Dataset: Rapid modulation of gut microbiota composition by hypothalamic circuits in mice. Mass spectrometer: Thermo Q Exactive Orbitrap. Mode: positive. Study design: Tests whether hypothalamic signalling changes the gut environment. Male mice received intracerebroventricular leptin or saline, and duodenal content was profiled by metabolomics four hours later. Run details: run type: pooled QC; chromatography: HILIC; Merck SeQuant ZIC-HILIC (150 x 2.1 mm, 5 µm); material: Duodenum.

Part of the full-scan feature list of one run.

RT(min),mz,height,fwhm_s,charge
2.84,96.0443,3.1e4,23,-
2.84,80.0325,3.0e4,33,-
2.84,158.1539,2.4e4,20,-
2.89,74.0965,1.1e6,150,-
2.89,330.2018,8.2e5,13,-
2.89,482.2933,8.2e5,16,1
2.89,290.1165,6.9e5,13,-
2.89,325.2117,5.7e5,13,-
2.89,145.0317,4.8e5,13,-
2.89,675.3338,4.6e5,16,1
2.89,661.3550,3.8e5,13,1
2.89,60.0810,3.6e5,36,-
2.89,67.0418,3.1e5,62,-
2.89,327.1004,2.4e5,23,-
2.89,326.1342,2.1e5,10,-
2.89,203.1025,1.7e5,13,-
2.89,114.0372,1.7e5,13,-
2.89,165.0620,1.3e5,10,-
2.89,428.2499,1.0e5,20,-
2.89,122.0270,9.0e4,16,-
2.89,294.2271,8.5e4,158,-
2.89,122.0600,7.8e4,16,-
2.89,502.4974,5.7e4,72,-
2.89,109.0716,4.8e4,127,-
2.89,212.0915,4.8e4,16,-
2.89,114.0704,4.3e4,23,-
2.89,152.0584,3.2e4,186,-
2.89,154.0975,3.0e4,144,-
2.89,164.1070,2.9e4,144,-
2.89,189.0804,2.9e4,62,-
2.89,400.3204,2.8e4,111,-
2.89,307.2821,2.6e4,49,-
2.89,105.0447,2.2e4,26,-
2.94,102.0913,6.6e5,23,-
2.94,371.1920,1.3e5,13,-
2.94,406.1702,1.0e5,13,-
2.94,68.0496,4.4e4,150,-
2.94,154.1228,2.6e4,20,-
2.94,126.1277,2.1e4,26,-
3.00,60.0446,4.3e5,13,-
3.00,233.1130,2.7e5,13,-
3.00,120.0655,2.7e5,29,-
3.00,215.1025,1.8e5,16,-
3.00,210.1487,1.2e5,16,-
3.00,317.1890,1.1e5,13,-
3.00,343.1971,8.9e4,30,-
3.00,95.0636,5.2e4,36,-
3.00,263.0694,4.2e4,13,-
3.00,448.2172,2.5e4,13,-
3.05,514.2831,1.1e6,20,1
3.05,326.3777,1.0e6,10,1
3.05,496.2718,8.8e5,20,1
3.05,375.1292,5.9e4,20,-
3.05,138.0661,5.0e4,42,-
3.05,198.0760,2.8e4,20,-
3.11,137.0457,7.0e5,62,-
3.11,360.3619,3.2e5,13,-
3.11,83.0405,2.2e5,52,-
3.11,83.0726,3.3e4,59,-
3.11,114.1277,2.9e4,20,-
3.22,84.0574,6.8e5,13,-
3.22,76.0736,3.5e5,13,-
3.22,83.0811,2.5e5,23,-
3.22,134.0956,2.1e5,13,-
3.22,496.3087,1.8e5,26,-
3.22,290.2840,1.6e5,13,-
3.22,288.1549,7.7e4,16,-
3.22,302.1708,6.3e4,36,-
3.22,245.1127,5.1e4,13,-
3.22,502.2683,4.8e4,13,-
3.22,208.1542,4.4e4,46,-
3.22,117.0658,2.6e4,30,-
3.27,375.1869,3.5e5,16,-
3.27,276.2683,2.3e5,13,-
3.27,529.2939,1.5e5,39,-
3.27,121.0671,8.2e4,26,-
3.27,240.1955,6.5e4,13,-
3.27,180.0878,5.6e4,26,-
3.27,425.3367,3.9e4,147,-
3.27,222.1343,3.6e4,114,-
3.27,210.1236,3.0e4,72,-
3.33,515.3146,8.9e5,16,1
3.33,61.0269,5.2e5,10,-
3.33,72.0808,4.9e5,43,-
3.33,240.0686,2.9e5,13,-
3.33,304.1499,2.4e5,13,-
3.33,194.1175,2.0e5,55,-
3.33,371.2284,1.8e5,36,-
3.33,498.2891,1.3e5,23,-
3.33,314.1807,1.3e5,13,-
3.33,560.3359,1.1e5,13,-
3.33,480.2775,1.1e5,20,-
3.33,527.3688,1.1e5,13,-
3.33,152.0705,1.1e5,20,-
3.33,300.1913,9.4e4,26,-
3.33,698.3524,8.6e4,16,-
3.33,227.1024,5.2e4,33,-
3.33,212.1392,4.1e4,62,-
3.38,82.0481,6.6e5,26,-
3.38,303.1730,2.2e5,13,1
3.38,533.3255,1.8e5,39,-
3.38,228.1957,1.6e5,23,-
3.38,714.5055,9.0e4,33,1
3.38,201.0869,6.6e4,13,-
3.38,416.2274,6.3e4,20,-
3.38,742.5366,5.2e4,36,-
3.38,135.0790,3.2e4,79,-
3.38,182.0924,3.0e4,137,-
3.38,131.1203,2.9e4,114,-
3.38,103.0865,2.3e4,39,-
3.44,170.1174,5.0e5,23,1
3.44,320.1270,3.8e5,13,-
3.44,298.3464,2.3e5,10,-
3.44,357.2127,1.1e5,16,-
3.44,397.2441,5.2e4,20,-
3.44,209.1283,3.3e4,16,-
3.44,95.0356,2.1e4,134,-
3.49,423.1977,6.2e5,16,1
3.49,240.0356,3.3e5,20,-
3.49,190.0709,2.7e5,13,-
3.49,486.2332,2.3e5,13,1
3.49,283.1034,2.3e5,23,-
3.49,224.0834,1.6e5,13,-
3.49,104.0528,8.6e4,16,-
3.49,499.2910,3.7e4,75,-
3.55,139.0501,6.8e5,16,-
3.55,272.1237,1.4e5,16,-
3.55,126.0661,1.1e5,20,-
3.55,176.0375,9.3e4,16,-
3.55,240.1591,8.9e4,13,-
3.55,718.5373,8.9e4,39,-
3.55,148.0604,6.8e4,16,-
3.55,522.2859,5.8e4,39,-
3.55,134.0269,5.5e4,13,-
3.55,373.2078,5.2e4,59,-
3.55,228.1339,2.5e4,39,-
3.60,353.0831,6.4e5,16,1
3.60,454.2658,1.2e5,16,-
3.60,517.3467,6.7e4,39,-
3.60,512.2672,4.0e4,20,-
3.60,486.2915,3.8e4,29,-
3.65,342.3363,1.1e6,13,-
3.65,242.2840,1.0e6,13,1
3.65,366.3362,5.9e5,13,-
3.65,60.0447,4.2e5,82,-
3.65,368.3519,3.5e5,13,1
3.65,140.0705,1.5e5,16,-
3.65,180.1382,1.3e5,16,-
3.65,690.5059,1.1e5,39,1
3.65,331.1609,6.1e4,16,-
3.65,393.1513,6.1e4,13,-
3.65,240.1228,4.9e4,13,-
3.65,105.9534,4.3e4,192,-
3.65,169.1334,3.2e4,130,-
3.65,150.0913,2.8e4,68,-
3.65,160.0968,2.8e4,29,-
3.65,86.0712,2.5e4,16,-
3.65,392.3154,2.4e4,29,-
3.65,83.0458,2.3e4,29,-
3.71,258.2789,9.0e5,10,-
3.71,133.0607,8.7e5,13,-
3.71,152.0497,7.0e5,16,-
3.71,228.2684,5.6e5,20,1
3.71,647.3390,2.9e5,16,1
3.71,367.2376,2.4e5,10,-
3.71,125.0961,2.1e5,16,-
3.71,234.0792,1.9e5,13,-
3.71,257.1129,1.7e5,13,-
3.71,115.0502,1.6e5,13,-
3.71,131.0161,1.0e5,16,-
3.71,256.2632,8.1e4,13,-
3.71,358.3312,7.9e4,20,-
3.71,95.0572,5.3e4,169,-
3.71,387.2232,4.8e4,52,-
3.71,719.5404,4.3e4,62,-
3.71,209.1383,3.9e4,172,-
3.71,497.3038,3.2e4,13,-
3.71,179.1178,2.3e4,26,-
3.71,145.9792,2.3e4,23,-
3.71,102.0371,2.1e4,20,-
3.71,149.0400,2.0e4,13,-
3.76,464.2821,5.4e5,46,1
3.76,83.0577,4.6e5,36,-
3.76,306.1114,2.0e5,20,-
3.76,152.1070,8.8e4,26,-
3.76,154.1225,8.6e4,16,-
3.76,369.2166,6.5e4,13,-
3.76,110.0600,6.5e4,39,-
3.76,97.0634,2.8e4,55,-
3.76,330.2787,2.7e4,65,-
3.76,193.1698,2.6e4,16,-
3.82,82.0481,6.9e5,55,-
3.82,428.3883,4.9e5,13,1
3.82,414.3725,4.8e5,16,-
3.82,446.2243,1.6e5,16,-
3.82,426.3725,1.3e5,16,1
3.82,286.1757,8.2e4,16,-
3.82,498.3245,8.0e4,16,-
3.82,442.3672,5.4e4,20,-
3.82,316.1863,4.7e4,26,-
